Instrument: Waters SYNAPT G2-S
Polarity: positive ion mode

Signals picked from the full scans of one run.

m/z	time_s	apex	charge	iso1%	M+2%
782.2854	186	2.7e2	2	97	-
776.9968	186	1.7e2	-	-	-
317.8525	186	1.7e2	-	-	-
613.3378	191	1.0e3	-	-	-
347.2023	191	5.3e2	-	-	-
227.8822	191	5.2e2	-	-	-
291.8626	191	3.8e2	-	-	-
295.1507	191	3.5e2	-	-	-
168.9197	191	3.2e2	-	-	-
145.9305	191	3.1e2	-	-	-
273.8907	191	2.7e2	-	-	-
138.9854	191	2.6e2	-	-	-
149.9272	191	2.2e2	-	-	-
131.9302	191	1.7e2	-	-	-
165.9910	191	1.4e2	-	-	-
755.6132	194	7.0e2	-	-	-
755.3655	194	6.9e2	-	-	-
272.0341	194	4.8e2	-	-	-
251.9013	194	4.1e2	-	-	-
258.8847	194	3.4e2	-	-	-
257.0711	194	3.0e2	-	-	-
647.6738	194	2.6e2	-	-	-
166.0858	194	2.4e2	-	-	-
218.8678	194	2.3e2	-	-	-
411.7547	194	1.8e2	-	-	-
243.1205	199	6.8e2	-	-	-
780.5834	199	6.3e2	-	-	-
140.9618	199	3.1e2	-	-	-
158.0031	199	2.6e2	-	-	-
149.0231	199	2.5e2	-	-	-
225.9110	199	2.3e2	-	-	-
230.1456	199	2.2e2	-	-	-
140.9907	199	2.2e2	-	-	-
167.1062	199	1.5e2	-	-	-
286.9201	203	1.3e3	-	-	-
102.0133	203	7.4e2	-	-	-
135.9924	203	6.5e2	-	-	-
214.9178	203	4.6e2	-	-	-
267.1211	203	4.6e2	-	-	-
152.9861	203	3.2e2	-	-	-
551.1858	203	2.5e2	-	-	-
142.9849	203	2.2e2	-	-	-
101.9579	203	2.1e2	-	-	-
323.1464	203	1.9e2	-	-	-
179.0639	206	8.2e2	-	-	-
222.9590	206	6.5e2	-	-	-
135.0442	206	6.1e2	-	-	-
499.1890	206	6.0e2	-	-	-
381.2222	206	4.6e2	-	-	-
170.9954	206	3.8e2	-	-	-
143.9810	206	3.7e2	-	-	-
161.0962	206	3.1e2	-	-	-
145.9548	206	2.8e2	-	-	-
227.1253	206	2.5e2	-	-	-
647.8393	206	1.6e2	-	-	-
158.1900	211	5.7e2	-	-	-
221.0604	211	4.7e2	-	-	-
166.9585	211	3.7e2	-	-	-
185.9272	211	3.6e2	-	-	-
252.8984	211	3.0e2	-	-	-
282.2189	211	2.5e2	-	-	-
235.1300	211	2.2e2	-	-	-
247.1297	211	1.8e2	-	-	-
195.1218	211	1.8e2	-	-	-
130.0654	214	1.2e3	-	-	-
188.0706	214	1.0e3	-	-	-
299.1459	214	8.6e2	-	-	-
146.0598	214	6.7e2	-	-	-
307.8599	214	6.0e2	-	-	-
170.0612	214	4.7e2	-	-	-
381.0788	214	3.4e2	-	-	-
239.9559	214	2.5e2	-	-	-
822.2594	214	2.1e2	-	-	-
263.1264	214	1.9e2	-	-	-
193.9494	214	1.9e2	-	-	-
439.1675	219	6.7e2	-	-	-
197.9138	219	6.5e2	-	-	-
209.9434	219	6.2e2	-	-	-
219.9285	219	3.9e2	-	-	-
192.9377	219	2.9e2	-	-	-
234.9410	222	4.3e2	-	-	-
287.9180	222	3.9e2	-	-	-
263.9047	222	3.9e2	-	-	-
207.9843	222	2.8e2	-	-	-
152.9223	222	2.6e2	-	-	-
830.2346	222	2.4e2	-	-	-
245.8795	222	2.3e2	-	-	-
121.9585	222	1.3e2	-	-	-
101.9404	227	5.2e2	-	-	-
213.1594	227	4.5e2	-	-	-
313.8811	227	3.3e2	-	-	-
193.1314	227	3.3e2	-	-	-
115.9795	227	2.4e2	-	-	-
220.9287	227	2.1e2	-	-	-
228.8857	227	2.0e2	-	-	-
199.9433	227	1.9e2	-	-	-
317.1921	227	1.7e2	-	-	-
104.0088	227	1.3e2	-	-	-
179.9171	231	7.7e2	-	-	-
309.1659	231	4.9e2	-	-	-
197.9089	231	4.5e2	-	-	-
331.8833	231	4.4e2	-	-	-
216.9326	231	2.9e2	-	-	-
772.2807	231	2.0e2	-	-	-
245.0608	231	1.9e2	-	-	-
181.9326	234	1.5e3	-	-	-
310.9361	234	4.3e2	-	-	-
288.8627	234	3.5e2	-	-	-
165.9220	234	3.1e2	-	-	-
308.8681	234	3.0e2	-	-	-
317.8510	234	2.6e2	-	-	-
253.1054	234	2.0e2	-	-	-
260.8871	234	1.4e2	-	-	-
188.0195	239	7.4e2	-	-	-
119.0893	239	3.3e2	-	-	-
201.8649	239	2.4e2	-	-	-
226.9530	239	2.2e2	-	-	-
100.9325	239	2.1e2	-	-	-
361.2184	239	2.1e2	-	-	-
348.8888	239	1.6e2	-	-	-
270.9072	242	8.0e2	-	-	-
196.8850	242	3.1e2	-	-	-
168.9251	242	2.9e2	-	-	-
375.8503	242	2.8e2	-	-	-
201.0745	242	2.4e2	-	-	-
217.8933	242	2.3e2	-	-	-
396.7928	242	2.3e2	-	-	-
833.2493	242	1.8e2	-	-	-
189.9441	242	1.8e2	-	-	-
389.8120	242	1.8e2	-	-	-
141.0703	242	1.4e2	-	-	-
184.8847	247	1.2e3	-	-	-
193.9165	247	7.1e2	-	-	-
131.9505	247	6.7e2	-	-	-
265.1401	247	5.9e2	-	-	-
257.1352	247	5.9e2	-	-	-
435.2562	247	2.4e2	-	-	-
185.8847	247	2.2e2	-	-	-
189.0882	247	1.7e2	-	-	-
402.8060	247	1.7e2	-	-	-
755.8589	247	1.5e2	-	-	-
288.9200	250	4.6e2	-	-	-
168.9167	250	3.9e2	-	-	-
296.9045	250	2.9e2	-	-	-
220.9337	250	2.6e2	-	-	-
771.7821	250	2.3e2	-	-	-
156.9665	250	2.0e2	-	-	-
124.9559	255	6.9e2	-	-	-
459.2331	255	3.4e2	-	-	-
653.6675	255	2.5e2	-	-	-
833.7515	255	1.7e2	-	-	-
116.9501	255	1.5e2	-	-	-
553.1768	258	7.0e2	-	-	-
247.8954	258	3.8e2	-	-	-
216.9385	258	3.5e2	-	-	-
237.9388	258	3.3e2	-	-	-
838.2249	258	2.4e2	-	-	-
210.9281	258	2.0e2	-	-	-
127.9788	258	1.7e2	-	-	-
131.9706	258	1.6e2	-	-	-
220.1114	262	6.0e2	-	-	-
477.1440	262	4.4e2	-	-	-
223.1311	262	2.3e2	-	-	-
234.8609	262	2.3e2	-	-	-
158.0025	262	1.5e2	-	-	-
475.1455	267	8.2e2	-	-	-
344.0913	267	6.0e2	-	-	-
157.0858	267	3.7e2	-	-	-
282.2217	267	3.2e2	-	-	-
184.0195	267	1.9e2	-	-	-
171.1010	270	9.3e2	-	-	-
196.0386	270	9.1e2	-	-	-
311.1446	270	4.5e2	-	-	-
782.2752	270	4.4e2	-	-	-
755.3600	270	4.4e2	-	-	-
113.9770	270	3.8e2	-	-	-
477.1378	270	3.3e2	-	-	-
255.1557	270	2.0e2	-	-	-
291.1573	270	1.8e2	-	-	-
271.0834	275	6.1e2	-	-	-
301.0727	275	4.9e2	-	-	-
458.8998	275	4.5e2	-	-	-
755.1150	275	4.2e2	1	46	-
277.0995	275	4.1e2	-	-	-
119.9572	275	2.4e2	-	-	-
837.7234	275	2.3e2	-	-	-
199.9409	275	2.2e2	-	-	-
124.0871	275	2.1e2	-	-	-
201.0723	275	1.8e2	-	-	-
172.8618	275	1.6e2	-	-	-
335.8633	275	1.3e2	-	-	-
114.9713	278	1.3e3	-	-	-
277.1021	278	8.4e2	-	-	-
172.9768	278	7.9e2	-	-	-
335.1821	278	5.9e2	-	-	-
292.8576	278	3.0e2	-	-	-
189.9454	278	2.6e2	-	-	-
125.9642	278	2.0e2	-	-	-
165.9923	278	1.7e2	-	-	-
267.1330	278	1.3e2	-	-	-
